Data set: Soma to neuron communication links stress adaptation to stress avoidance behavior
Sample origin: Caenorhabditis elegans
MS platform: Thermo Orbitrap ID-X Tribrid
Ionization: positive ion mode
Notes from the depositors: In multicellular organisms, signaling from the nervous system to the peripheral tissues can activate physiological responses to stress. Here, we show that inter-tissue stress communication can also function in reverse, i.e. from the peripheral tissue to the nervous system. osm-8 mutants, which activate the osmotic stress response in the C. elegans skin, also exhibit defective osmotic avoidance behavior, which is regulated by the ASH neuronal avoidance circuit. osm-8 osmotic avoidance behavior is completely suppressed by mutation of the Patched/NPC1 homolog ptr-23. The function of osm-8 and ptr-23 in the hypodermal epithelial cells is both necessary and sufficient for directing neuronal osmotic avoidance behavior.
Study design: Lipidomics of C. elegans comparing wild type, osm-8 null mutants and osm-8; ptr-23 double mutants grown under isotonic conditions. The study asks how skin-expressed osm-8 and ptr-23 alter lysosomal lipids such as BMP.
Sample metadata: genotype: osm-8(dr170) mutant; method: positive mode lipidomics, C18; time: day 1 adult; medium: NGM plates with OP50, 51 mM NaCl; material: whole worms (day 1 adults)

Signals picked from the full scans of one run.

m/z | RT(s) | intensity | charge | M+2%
496.472 | 728 | 1.2e5 | - | -
1289.945 | 728 | 1.1e5 | 1 | -
433.254 | 728 | 1.0e5 | - | -
348.238 | 729 | 3.0e5 | - | -
422.275 | 729 | 2.4e5 | - | -
443.309 | 729 | 1.5e5 | - | -
311.146 | 729 | 1.2e5 | - | -
756.550 | 729 | 1.1e5 | 1 | -
506.493 | 729 | 1.1e5 | - | -
731.606 | 729 | 9.9e4 | - | -
502.337 | 729 | 9.5e4 | - | -
462.306 | 731 | 2.5e5 | - | -
522.327 | 731 | 1.5e5 | - | -
424.254 | 731 | 1.4e5 | - | -
482.296 | 731 | 1.2e5 | - | -
391.252 | 731 | 1.1e5 | - | -
532.348 | 731 | 9.3e4 | - | -
436.342 | 732 | 8.9e5 | - | -
352.233 | 732 | 3.4e5 | - | -
478.389 | 732 | 2.7e5 | - | -
294.191 | 732 | 1.9e5 | - | -
466.301 | 732 | 1.8e5 | - | -
567.911 | 732 | 1.8e5 | 2 | -
368.228 | 732 | 1.6e5 | - | -
480.280 | 732 | 1.5e5 | - | -
341.157 | 732 | 1.3e5 | - | -
410.275 | 732 | 1.2e5 | - | -
1134.814 | 732 | 1.2e5 | 1 | -
397.183 | 732 | 9.6e4 | - | -
346.222 | 734 | 5.7e5 | - | -
478.301 | 734 | 2.2e5 | - | -
402.285 | 734 | 1.7e5 | - | -
329.157 | 734 | 1.3e5 | - | -
449.294 | 734 | 1.1e5 | - | -
536.343 | 734 | 9.7e4 | - | -
466.462 | 735 | 5.8e5 | 1 | -
413.266 | 735 | 3.8e5 | - | -
768.551 | 735 | 2.9e5 | 1 | -
738.504 | 737 | 3.1e5 | 1 | -
834.601 | 738 | 2.7e5 | 1 | -
804.623 | 738 | 1.5e5 | - | -
1476.101 | 738 | 1.0e5 | 1 | -
1488.100 | 740 | 7.4e5 | 1 | 41
772.622 | 740 | 4.8e5 | - | -
803.591 | 740 | 1.9e5 | - | -
668.619 | 741 | 7.2e5 | 1 | -
783.576 | 741 | 5.1e5 | 2 | -
873.706 | 741 | 1.7e5 | 1 | -
383.331 | 741 | 1.7e5 | - | -
889.700 | 741 | 1.4e5 | 1 | -
889.526 | 741 | 1.1e5 | - | -
772.538 | 743 | 5.0e5 | 1 | -
772.644 | 743 | 2.9e5 | 1 | -
795.068 | 743 | 2.7e5 | - | -
859.689 | 743 | 2.6e5 | 1 | -
810.542 | 743 | 2.2e5 | 1 | -
1169.365 | 743 | 2.0e5 | 2 | -
876.569 | 743 | 1.9e5 | 1 | -
772.524 | 743 | 1.9e5 | 1 | -
772.511 | 743 | 1.5e5 | - | -
785.081 | 743 | 1.4e5 | - | -
1180.355 | 743 | 1.2e5 | 2 | -
630.567 | 744 | 7.2e5 | 1 | -
483.477 | 744 | 3.4e5 | 1 | -
806.589 | 746 | 2.8e5 | 1 | -
658.599 | 746 | 2.5e5 | - | -
635.522 | 746 | 1.4e5 | - | -
736.528 | 748 | 2.7e5 | 1 | -
767.629 | 748 | 1.1e5 | - | -
836.616 | 749 | 6.4e5 | 1 | 20
776.519 | 749 | 1.2e5 | - | -
656.525 | 751 | 4.0e5 | 1 | -
792.553 | 751 | 3.8e5 | 1 | -
856.653 | 751 | 1.0e5 | - | -
396.420 | 752 | 2.8e5 | - | -
461.286 | 752 | 9.5e4 | - | -
684.556 | 752 | 9.4e4 | - | -
1041.590 | 754 | 2.5e5 | 1 | 44
882.606 | 754 | 1.3e5 | - | -
788.520 | 755 | 5.9e5 | 1 | 13
734.569 | 755 | 3.7e5 | 1 | -
1000.564 | 755 | 3.6e5 | 1 | 34
336.238 | 755 | 1.6e5 | - | -
1477.098 | 755 | 1.6e5 | 1 | -
853.643 | 755 | 1.0e5 | - | -
733.548 | 755 | 1.0e5 | - | -
806.606 | 757 | 5.9e5 | 1 | -
1028.595 | 757 | 4.8e5 | 1 | 40
362.254 | 757 | 1.6e5 | - | -
804.692 | 757 | 1.3e5 | - | -
710.559 | 757 | 1.2e5 | - | -
382.244 | 757 | 9.7e4 | - | -
374.290 | 757 | 9.5e4 | - | -
759.634 | 758 | 2.2e5 | 1 | -
781.616 | 758 | 2.0e5 | 1 | -
497.529 | 758 | 1.5e5 | - | -
436.290 | 758 | 1.1e5 | - | -
405.268 | 758 | 1.1e5 | - | -
510.291 | 758 | 1.0e5 | - | -
564.374 | 758 | 9.7e4 | - | -
